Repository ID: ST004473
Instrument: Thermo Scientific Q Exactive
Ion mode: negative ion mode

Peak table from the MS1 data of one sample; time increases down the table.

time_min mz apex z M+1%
8.36 126.905 7.1e5 - -
8.36 164.153 4.8e5 - -
8.36 132.038 4.5e5 - -
8.37 125.900 2.5e5 - -
8.37 98.967 6.4e5 - -
8.38 285.086 7.3e5 - -
8.38 239.059 3.0e5 - -
8.38 261.041 5.0e5 - -
8.39 260.060 7.2e5 - -
8.39 73.029 7.1e5 - -
8.39 101.061 5.7e5 - -
8.39 537.665 2.9e5 2 60
8.40 225.065 2.8e5 - -
8.40 125.900 2.2e5 - -
8.40 166.076 5.0e5 - -
8.40 247.078 3.1e5 - -
8.41 123.902 6.5e5 - -
8.41 106.041 3.8e5 - -
8.41 351.133 3.2e5 - -
8.42 130.039 6.9e5 - -
8.42 329.151 3.6e5 - -
8.42 116.051 7.4e5 - -
8.43 222.030 5.7e5 1 14
8.43 368.162 4.6e5 - -
8.43 390.144 2.2e5 - -
8.44 299.071 3.0e5 - -
8.44 87.009 7.2e5 - -
8.44 158.061 4.0e5 - -
8.44 125.900 2.3e5 - -
8.45 86.000 9.3e5 - -
8.45 165.069 5.8e5 1 9
8.45 74.024 2.1e5 - -
8.45 179.038 9.8e5 - -
8.45 203.174 3.4e5 - -
8.46 248.054 3.0e5 - -
8.46 340.034 2.8e5 - -
8.46 98.949 2.3e5 - -
8.46 130.136 7.7e5 - -
8.46 128.035 6.6e5 - -
8.46 204.064 5.7e5 - -
8.46 125.900 2.6e5 - -
8.47 164.005 1.8e6 1 10
8.47 87.045 9.1e5 - -
8.47 200.048 5.2e5 1 12
8.47 202.991 3.4e5 - -
8.47 140.964 2.7e5 - -
8.48 130.040 1.3e6 - -
8.48 163.992 5.5e5 - -
8.48 199.170 3.0e5 - -
8.49 119.017 1.2e6 - -
8.49 87.009 7.7e5 - -
8.49 73.029 7.3e5 - -
8.49 74.024 2.1e5 - -
8.50 141.070 2.8e5 - -
8.50 113.024 2.7e5 - -
8.51 164.006 1.5e6 1 9
8.51 157.123 6.7e5 - -
8.51 131.084 4.1e5 - -
8.53 130.039 1.5e6 - -
8.53 73.029 6.2e5 - -
8.53 128.035 6.0e5 - -
8.53 92.034 4.2e5 - -
8.53 130.143 4.9e5 - -
8.54 126.905 7.3e5 - -
8.55 128.035 6.4e5 - -
8.55 125.900 2.3e5 - -
8.56 115.076 6.2e5 - -
8.57 87.009 7.3e5 - -
8.57 265.075 3.4e5 - -
8.58 525.665 4.1e5 1 22
8.58 100.023 3.1e5 - -
8.58 115.076 6.6e5 - -
8.59 119.017 1.1e6 - -
8.59 164.140 9.2e5 1 11
8.59 86.000 8.6e5 - -
8.59 129.056 7.9e5 - -
8.59 130.145 6.2e5 - -
8.59 317.148 3.1e5 - -
8.59 227.202 2.7e5 - -
8.61 103.040 3.6e5 - -
8.61 86.000 7.8e5 - -
8.62 87.009 6.8e5 - -
8.63 119.017 1.1e6 - -
8.63 74.024 2.3e5 - -
8.63 101.024 4.9e5 - -
8.64 417.322 3.0e5 - -
8.64 87.009 6.9e5 - -
8.64 125.900 2.2e5 - -
8.66 87.045 5.3e5 - -
8.66 140.963 3.0e5 - -
8.68 112.986 7.8e5 - -
8.69 129.056 7.6e5 - -
8.69 126.905 6.6e5 - -
8.69 87.045 4.4e5 - -
8.70 115.076 6.4e5 - -
8.70 106.041 5.6e5 - -
8.70 101.061 4.2e5 - -
8.70 101.025 3.7e5 - -
8.70 524.657 2.5e5 2 53
8.71 87.009 6.9e5 - -
8.71 92.035 3.9e5 - -
8.72 92.928 3.8e5 - -
8.72 141.071 3.0e5 - -
8.72 125.900 2.2e5 - -
8.73 119.017 1.2e6 - -
8.73 106.041 9.6e5 - -
8.73 86.000 8.1e5 - -
8.73 130.032 7.8e5 - -
8.73 164.006 5.9e5 - -
8.73 83.025 3.8e5 - -
8.74 92.035 3.9e5 - -
8.74 130.029 5.1e5 - -
8.75 103.040 4.0e5 - -
8.76 92.928 3.7e5 - -
8.79 116.973 6.7e5 - -
8.79 101.061 3.9e5 - -
8.79 140.962 2.5e5 - -
8.80 179.038 9.8e5 - -
8.81 119.017 1.3e6 - -
8.81 164.140 3.7e5 - -
8.81 103.040 3.7e5 - -
8.81 131.139 2.2e5 - -
8.82 130.030 1.3e6 - -
8.82 130.145 9.8e5 - -
8.82 92.928 3.8e5 - -
8.82 140.964 3.0e5 - -
8.83 115.076 6.0e5 1 10
8.83 173.004 2.4e5 - -
8.84 119.017 1.4e6 - -
8.84 92.035 3.7e5 - -
8.84 87.009 7.0e5 - -
8.86 115.076 7.2e5 - -
8.86 101.061 4.6e5 - -
8.87 141.070 3.0e5 - -
8.88 130.029 7.3e5 - -
8.89 130.144 1.6e6 - -
8.90 125.900 2.3e5 - -
8.90 130.032 1.3e6 - -
8.90 101.024 4.6e5 - -
8.91 214.070 4.3e5 - -
8.91 293.176 2.5e5 - -
8.91 242.078 4.5e5 - -
8.91 123.048 3.6e5 - -
8.91 140.963 3.0e5 - -
8.92 131.035 8.1e5 - -
8.92 73.029 4.6e5 - -
8.92 226.075 1.3e6 - -
8.92 283.164 1.2e6 1 13
8.92 188.046 6.4e5 - -
8.92 119.947 5.5e5 - -
8.92 92.928 3.8e5 - -
8.92 377.123 2.2e5 - -
8.93 215.129 7.7e5 - -
8.93 213.094 5.0e5 - -
8.93 190.108 3.5e5 - -
8.93 246.066 2.2e5 - -
8.94 119.017 1.4e6 - -
8.94 131.084 1.4e6 1 10
8.94 75.009 1.2e6 - -
8.94 261.182 7.5e5 - -
8.94 115.040 7.1e5 - -
8.94 306.050 5.3e5 - -
8.94 103.040 3.6e5 - -
8.94 131.044 2.9e5 - -
8.94 140.965 2.4e5 - -
8.94 228.064 2.9e5 - -
8.94 252.083 2.6e5 - -
8.94 190.043 2.2e5 - -
8.95 87.009 6.7e5 1 5
8.95 101.024 4.6e5 - -
8.95 141.070 2.9e5 - -
8.95 166.064 2.8e5 - -
8.95 179.038 9.8e5 - -
8.95 86.000 7.2e5 - -
8.95 132.094 6.9e5 - -
8.95 294.094 2.7e5 - -
8.96 115.077 5.8e5 - -
8.97 130.030 1.6e6 - -
8.97 140.963 3.0e5 - -
8.98 170.080 8.7e5 - -
8.98 128.036 8.3e5 - -
8.99 74.024 2.3e5 - -
9.00 141.071 3.2e5 - -
9.00 73.029 4.5e5 - -
9.02 101.061 3.7e5 - -
9.02 106.041 2.4e5 - -
9.02 86.000 7.4e5 - -
9.02 140.963 3.3e5 - -
9.03 123.048 3.3e5 - -
9.04 128.036 1.1e6 - -
9.04 179.038 9.2e5 - -
9.04 101.061 4.0e5 - -
9.05 130.030 1.3e6 - -
9.05 131.035 5.2e5 - -
9.05 73.029 4.8e5 - -
9.05 125.900 2.6e5 - -
9.06 130.031 1.4e6 - -
9.06 115.076 6.3e5 - -
9.07 86.000 7.7e5 - -
9.07 131.044 2.3e5 - -
